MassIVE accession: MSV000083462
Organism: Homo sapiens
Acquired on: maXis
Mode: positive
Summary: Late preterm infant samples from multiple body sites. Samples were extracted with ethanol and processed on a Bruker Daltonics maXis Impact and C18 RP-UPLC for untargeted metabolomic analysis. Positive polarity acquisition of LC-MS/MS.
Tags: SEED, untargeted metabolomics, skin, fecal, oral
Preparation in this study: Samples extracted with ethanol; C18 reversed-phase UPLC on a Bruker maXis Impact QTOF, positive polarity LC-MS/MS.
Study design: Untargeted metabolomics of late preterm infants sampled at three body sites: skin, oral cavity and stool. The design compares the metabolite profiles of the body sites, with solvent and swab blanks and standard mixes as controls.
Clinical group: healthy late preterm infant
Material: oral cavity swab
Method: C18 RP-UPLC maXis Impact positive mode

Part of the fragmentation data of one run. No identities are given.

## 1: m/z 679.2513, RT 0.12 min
337.104:556 338.107:129 365.135:999 366.139:189

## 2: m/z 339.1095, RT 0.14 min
105.035:570 163.075:335 179.003:48 215.024:58 337.104:999

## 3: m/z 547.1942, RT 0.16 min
233.078:141 337.105:999 338.107:194

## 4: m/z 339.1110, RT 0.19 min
105.034:321 163.076:267 197.009:69 212.983:53 215.021:55 337.103:999

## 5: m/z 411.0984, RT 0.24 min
143.019:188 161.029:273 169.034:163 185.029:220 187.045:312 203.040:220 215.040:134 245.050:999 246.053:190 247.049:132 263.060:732 264.062:138 265.058:139 305.071:148

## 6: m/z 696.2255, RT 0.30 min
91.040:44 163.061:47 183.050:51 255.071:107 264.077:217 265.077:50 273.083:137 305.071:85 336.097:100 345.104:363 346.103:89 354.109:999 355.110:230 365.096:45

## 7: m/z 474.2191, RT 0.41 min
86.098:387 105.035:43 127.040:67 132.101:999 133.106:94 145.050:49 163.075:114 200.048:40 233.077:113 261.113:147 337.110:49 365.102:76 365.135:49

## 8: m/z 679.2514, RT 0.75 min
337.104:491 338.107:77 365.136:999 366.138:153 367.143:55

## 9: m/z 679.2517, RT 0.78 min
337.104:518 338.109:94 365.135:999 366.140:191

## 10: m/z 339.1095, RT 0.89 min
105.034:451 127.084:44 128.105:48 157.084:128 163.076:313 215.023:54 233.077:46 240.170:82 257.035:80 337.104:999

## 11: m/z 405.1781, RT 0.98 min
181.053:72 199.064:449 217.074:999 218.076:90 227.059:72 235.085:316 245.069:846 246.072:65 263.079:406 264.083:41 341.162:72

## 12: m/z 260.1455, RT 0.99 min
118.047:219 125.096:59 127.052:131 143.107:60 144.062:145 155.039:62 162.080:107 171.085:999 173.049:70 180.090:535 181.051:63 199.064:203 217.074:409 235.086:75

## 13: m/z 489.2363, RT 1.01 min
169.019:53 171.085:160 180.090:142 187.029:110 199.064:85 205.038:297 217.075:264 223.048:64 235.085:80 311.116:378 312.119:60 329.127:999 330.130:132 331.136:60

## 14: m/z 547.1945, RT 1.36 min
233.078:133 337.103:999 338.106:200

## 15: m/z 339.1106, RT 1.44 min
105.034:353 163.074:358 179.003:41 337.104:999 339.107:83

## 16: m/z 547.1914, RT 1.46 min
233.078:130 337.104:999 338.108:202

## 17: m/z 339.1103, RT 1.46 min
105.034:381 149.059:57 163.074:245 199.061:49 215.021:44 285.062:47 337.105:999

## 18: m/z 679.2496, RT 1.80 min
337.104:520 338.108:98 365.135:999 366.140:195

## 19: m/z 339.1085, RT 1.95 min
105.034:275 127.088:42 163.075:280 178.998:46 215.022:69 217.034:67 337.103:999 339.107:56

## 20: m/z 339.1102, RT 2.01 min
105.035:256 127.086:41 149.057:50 163.074:201 215.024:98 267.052:49 337.103:999

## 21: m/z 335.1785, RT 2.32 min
105.034:426 106.036:203 137.060:361 149.059:999 150.063:739 151.064:82 167.070:389 168.073:54 175.120:41 197.012:88 207.046:49 215.019:56

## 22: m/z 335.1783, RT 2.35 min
105.033:510 106.037:184 137.059:275 138.062:106 149.059:999 150.062:740 151.065:103 167.069:654 168.072:83 179.000:82 197.012:57 201.043:77 215.020:123 261.063:62

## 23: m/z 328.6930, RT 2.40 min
86.097:49 105.034:349 130.086:53 147.112:54 149.059:999 175.089:43 244.164:153

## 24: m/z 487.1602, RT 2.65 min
209.077:410 301.072:999 302.074:140

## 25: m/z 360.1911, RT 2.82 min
70.068:125 86.097:69 105.033:777 150.059:53 163.075:999 164.077:75 181.046:70 233.070:54 247.110:446

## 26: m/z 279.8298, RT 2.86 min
70.067:305 86.097:384 110.071:999 148.086:164 153.101:165 157.133:132 166.060:125 175.118:253 178.133:206 196.089:109 223.154:230 241.111:82 252.077:72 269.105:201

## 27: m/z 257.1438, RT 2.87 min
70.066:103 86.098:177 93.046:66 103.055:49 105.033:113 110.071:999 111.076:69 120.080:120 121.080:47 123.078:81 166.062:66 215.023:82 235.118:102 255.116:58

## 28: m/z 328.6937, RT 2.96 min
70.066:46 86.099:52 104.054:54 105.034:262 147.112:40 149.059:999 173.128:86 215.138:44 231.055:55 244.165:120

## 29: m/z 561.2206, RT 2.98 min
213.042:102 231.052:367 249.063:665 250.067:53 296.123:42 387.131:999 388.136:161 405.141:49

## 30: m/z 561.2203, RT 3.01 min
86.098:292 143.117:114 157.096:120 171.112:116 213.041:120 231.053:494 237.086:158 249.064:999 262.070:205 279.097:271 296.123:277 337.102:350 387.131:997 388.136:171

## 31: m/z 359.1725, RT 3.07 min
105.034:125 163.074:171 181.053:63 199.063:286 215.058:91 217.074:828 218.076:65 233.069:139 235.084:999 236.087:81

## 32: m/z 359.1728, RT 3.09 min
105.034:357 106.038:53 161.059:49 163.075:403 164.079:41 181.052:62 199.064:406 215.059:189 217.073:848 221.072:43 233.068:337 234.071:51 235.083:999 236.086:77

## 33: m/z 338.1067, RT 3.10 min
86.099:288 93.073:258 95.087:266 151.070:258 159.092:217 170.059:360 203.064:244 215.022:395 215.053:329 232.067:371 233.073:302 235.088:253 338.107:999

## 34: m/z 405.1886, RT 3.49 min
86.097:131 105.034:141 136.075:237 149.061:89 161.058:101 163.074:300 167.069:999 168.072:117 193.085:135 233.072:93 245.069:83 247.084:103 263.078:105 405.187:123

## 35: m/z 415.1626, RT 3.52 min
173.058:41 209.048:61 227.058:278 245.069:905 246.072:108 263.079:999 264.082:95 281.088:56 415.164:71

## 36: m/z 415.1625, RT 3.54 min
189.043:46 209.048:49 227.058:301 245.068:922 246.072:104 263.079:999 264.082:96 281.088:62 415.162:73

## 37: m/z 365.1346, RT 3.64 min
105.037:83 107.049:113 120.080:121 137.061:89 153.089:79 161.093:81 251.121:66 345.181:220 346.182:73 347.192:116 349.162:88 349.201:117 363.189:401 365.136:999

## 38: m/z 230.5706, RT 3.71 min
77.040:74 95.050:100 105.034:999 106.038:93 149.059:528 150.063:67 160.990:155 163.028:59 179.001:308 197.011:497 215.022:736 216.025:64

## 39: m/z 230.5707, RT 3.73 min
77.041:86 95.050:137 105.034:999 106.038:98 149.059:464 150.062:64 160.990:141 163.027:71 179.001:306 181.039:42 197.011:536 198.013:48 215.022:744 216.025:74

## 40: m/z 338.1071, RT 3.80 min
105.034:557 120.082:193 123.082:271 149.058:226 149.094:193 179.001:261 197.012:705 215.022:999 267.060:247 271.063:222 285.061:637 299.056:251 336.188:271 338.106:610

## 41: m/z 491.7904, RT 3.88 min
89.060:575 102.070:226 124.082:180 133.086:999 149.058:283 166.090:205 177.112:541 187.145:243 215.021:253 233.075:351 277.095:241 285.066:364 301.096:223 489.256:226

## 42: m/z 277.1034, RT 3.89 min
105.032:132 121.101:119 135.082:172 137.097:108 157.101:93 160.113:119 162.090:140 177.115:160 209.073:92 211.075:92 225.090:124 232.169:98 237.088:109 277.104:999

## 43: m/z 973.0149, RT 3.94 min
86.098:334 136.075:267 235.143:639 243.133:226 245.185:601 263.137:999 362.208:276 620.292:234 729.362:230 733.376:267 850.424:453 850.929:384 851.432:225 973.013:529

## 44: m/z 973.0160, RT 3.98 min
86.097:307 136.074:293 235.143:595 243.135:225 245.184:496 263.137:999 362.206:287 491.251:225 620.294:259 729.362:251 733.372:292 850.425:396 850.927:313 973.017:494

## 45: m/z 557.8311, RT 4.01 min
89.061:681 102.067:202 133.086:999 144.075:191 149.060:489 177.110:338 221.139:239 259.082:499 261.104:221 277.094:595 337.104:348 349.160:222 371.081:193 555.188:410

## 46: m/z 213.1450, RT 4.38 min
77.041:81 95.049:128 105.034:999 106.037:105 149.060:396 150.062:56

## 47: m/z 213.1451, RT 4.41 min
77.041:80 95.049:135 105.034:999 106.037:115 107.085:51 149.059:451 150.062:42

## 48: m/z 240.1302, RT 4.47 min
95.050:70 105.034:999 106.037:106 163.075:236

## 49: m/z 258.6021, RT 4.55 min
95.049:44 105.034:999 106.036:74 160.991:100 163.075:346 164.078:44 179.001:215 197.011:394 215.022:516 216.025:42

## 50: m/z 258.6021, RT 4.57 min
95.050:40 105.034:999 106.037:109 160.990:88 163.074:380 164.079:48 179.001:172 197.011:344 215.021:444

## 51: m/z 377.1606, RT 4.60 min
105.034:224 145.070:58 160.991:98 179.001:203 191.058:83 197.012:391 197.082:184 206.088:113 209.067:100 215.022:579 258.101:999 277.074:85 295.084:434 313.095:232

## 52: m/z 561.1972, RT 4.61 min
160.990:64 179.001:97 197.011:209 215.021:313 261.109:84 277.074:54 295.084:449 296.088:54 313.094:542 314.097:87 323.079:999 324.082:155 341.089:821 342.092:136

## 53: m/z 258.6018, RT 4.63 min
105.034:929 106.037:83 160.990:181 163.075:302 164.077:41 179.001:373 191.058:45 197.011:691 198.014:52 215.022:999 216.025:77 233.032:53

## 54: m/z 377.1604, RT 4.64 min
105.034:274 145.069:102 160.991:124 179.001:268 191.058:153 197.011:481 197.082:236 206.087:135 209.067:106 215.022:696 258.100:999 277.073:93 295.084:556 313.094:298

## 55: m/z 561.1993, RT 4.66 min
179.001:114 197.011:253 215.021:256 255.051:90 261.109:183 277.074:78 295.084:453 313.095:608 314.099:68 323.079:999 323.181:147 324.081:150 341.089:897 342.093:106

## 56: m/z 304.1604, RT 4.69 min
105.034:255 160.990:195 179.002:352 191.060:145 197.011:667 215.021:999 217.075:125 229.076:161 231.091:171 247.084:351 269.105:701 271.121:148 287.114:704 295.081:120

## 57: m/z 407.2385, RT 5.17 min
105.034:86 141.090:50 149.058:63 197.008:38 215.024:78 219.088:44 237.097:48 247.090:48 257.042:47 285.058:45 387.186:51 405.221:249 405.265:73 407.240:999

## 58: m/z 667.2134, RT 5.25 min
227.139:133 287.162:109 335.181:113 335.219:116 337.103:999 338.106:197 351.182:80 353.100:771 353.228:113 354.100:193 369.191:58 549.228:148 609.250:310 610.251:94

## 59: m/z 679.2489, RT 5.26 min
335.180:63 335.216:41 337.104:491 338.106:113 353.099:193 353.191:47 353.229:47 365.135:999 366.137:183 387.170:79 387.201:51

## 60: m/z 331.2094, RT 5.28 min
97.102:70 105.034:284 121.029:53 125.097:69 149.059:999 150.062:108 165.054:106

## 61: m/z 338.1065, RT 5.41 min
81.072:285 95.085:337 105.043:297 149.095:259 151.110:213 165.090:207 179.068:198 209.078:185 215.019:160 219.047:219 247.081:192 336.184:228 336.222:573 338.106:999

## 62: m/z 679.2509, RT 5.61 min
337.104:471 338.109:96 365.135:999 366.137:178 369.195:55

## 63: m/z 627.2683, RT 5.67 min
227.125:74 337.101:41 439.166:55 453.174:41 457.167:62 542.008:77 623.032:68 624.031:999 624.305:85 625.035:180 625.317:87 627.267:140

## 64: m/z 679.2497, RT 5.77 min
335.216:42 337.103:480 338.107:79 363.175:45 365.135:999 366.138:218 367.139:42 367.205:51 383.169:41

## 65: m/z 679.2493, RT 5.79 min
335.218:51 337.104:412 337.232:43 338.107:119 365.135:999 366.139:251 367.143:46 367.207:63 677.426:43

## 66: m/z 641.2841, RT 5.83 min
227.126:525 228.130:67 245.067:70 263.079:231 295.228:61 301.094:87 335.220:183 337.103:103 415.164:83 453.179:767 454.182:160 471.188:384 472.192:78 641.283:999

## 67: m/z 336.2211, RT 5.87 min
95.050:238 105.033:612 107.085:251 149.060:807 150.064:238 195.097:249 197.009:353 215.020:249 247.083:270 248.087:249 276.224:199 294.238:612 334.214:195 336.222:999

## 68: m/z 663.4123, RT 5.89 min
229.074:82 231.091:62 247.083:231 321.202:79 335.218:100 351.183:283 353.196:155 365.135:83 369.194:999 370.197:203 371.209:355 387.205:247 389.212:66 663.412:195

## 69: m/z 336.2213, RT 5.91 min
105.034:999 105.069:315 109.098:366 149.060:718 150.063:363 179.002:400 195.100:285 197.010:570 215.022:799 259.082:329 267.053:340 294.244:510 296.250:359 336.224:880

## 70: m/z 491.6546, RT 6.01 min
105.034:408 149.059:639 150.063:65 184.072:72 197.012:71 215.021:103 267.053:68 285.064:86 334.096:999 335.098:122 371.079:126 389.089:88 475.106:296 476.109:82

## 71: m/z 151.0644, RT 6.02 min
77.040:259 95.050:317 105.036:999 106.039:152 149.059:162

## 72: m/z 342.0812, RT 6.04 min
105.034:999 106.038:72 149.059:668 150.063:59 150.983:174 163.075:143 168.994:78 195.009:85 212.983:187 220.990:59 230.994:55 238.998:175 265.014:56 283.025:170

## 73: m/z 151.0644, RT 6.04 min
77.040:255 95.050:310 105.036:999 106.039:157 149.059:155

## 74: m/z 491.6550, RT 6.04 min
105.034:400 149.059:627 150.063:69 179.001:44 197.012:74 215.022:103 267.053:68 285.063:95 334.096:999 335.098:124 371.079:124 389.090:94 475.106:302 476.109:90

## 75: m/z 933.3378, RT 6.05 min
469.046:83 619.224:999 620.227:354 621.225:103 637.234:101

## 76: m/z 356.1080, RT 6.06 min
105.034:510 119.049:52 149.059:999 150.063:41 179.001:44 197.011:86 215.022:125 311.080:66

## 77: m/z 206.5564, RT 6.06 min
77.040:92 95.051:314 105.034:992 106.039:166 117.001:156 150.984:149 160.989:131 179.002:577 197.010:999 198.017:79

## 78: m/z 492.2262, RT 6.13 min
105.034:472 149.059:757 150.062:62 184.072:211 197.013:93 215.022:107 267.054:94 285.063:121 334.096:999 335.098:128 371.080:145 389.091:95 475.106:283 476.109:101

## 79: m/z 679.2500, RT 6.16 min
337.103:536 338.106:100 365.135:999 366.138:216 367.142:44 677.442:41

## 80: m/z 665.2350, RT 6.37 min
337.103:794 338.107:156 351.119:999 352.123:203

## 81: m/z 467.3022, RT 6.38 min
99.044:999 100.051:61 105.033:186 149.060:70 149.094:54 155.106:72 184.074:66 233.081:70 249.133:67 273.185:95 274.194:79 275.151:52 465.185:59 465.278:165

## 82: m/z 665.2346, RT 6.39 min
337.103:797 338.106:145 351.119:999 352.123:235 371.210:43

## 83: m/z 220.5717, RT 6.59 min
77.041:130 95.049:237 105.035:976 106.037:54 117.001:56 150.984:239 160.990:316 168.993:169 179.001:471 180.006:57 197.011:831 200.984:59 215.021:999 216.026:111

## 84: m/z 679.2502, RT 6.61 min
335.188:58 337.103:999 338.107:193 353.199:53 365.135:626 366.138:135

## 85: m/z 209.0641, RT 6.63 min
77.040:64 95.051:133 105.034:999 106.034:52 149.060:388 160.993:54 179.001:140 197.010:226 203.057:48

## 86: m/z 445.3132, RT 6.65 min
105.031:129 145.099:58 149.059:127 151.112:52 163.076:155 163.115:53 215.021:68 233.078:71 253.017:78 419.173:113 443.297:84 443.330:116 445.313:999

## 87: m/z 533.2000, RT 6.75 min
105.034:920 163.075:999 164.078:121 215.022:130 301.108:295 362.127:829 363.129:99 381.100:127 399.110:486 400.115:113 503.136:829 504.140:257 521.147:307 522.149:104

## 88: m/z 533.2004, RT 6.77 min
105.034:946 163.075:999 164.078:117 215.022:130 301.109:300 362.127:784 363.130:99 381.101:138 399.111:486 400.115:114 503.137:798 504.140:245 521.148:286 522.151:94

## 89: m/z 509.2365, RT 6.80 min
105.034:999 106.038:100 163.075:970 164.078:114 197.011:102 215.022:151 301.108:290 362.127:820 363.130:98 381.100:199 399.110:595 400.114:124 503.137:930 504.140:277

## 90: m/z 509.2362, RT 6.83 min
105.034:941 163.075:999 164.078:102 184.072:129 197.011:133 215.021:141 301.108:313 319.048:138 362.127:903 381.099:147 399.110:603 400.114:135 503.136:903 504.141:244

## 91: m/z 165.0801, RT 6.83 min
77.040:258 95.050:339 105.036:999 106.038:145
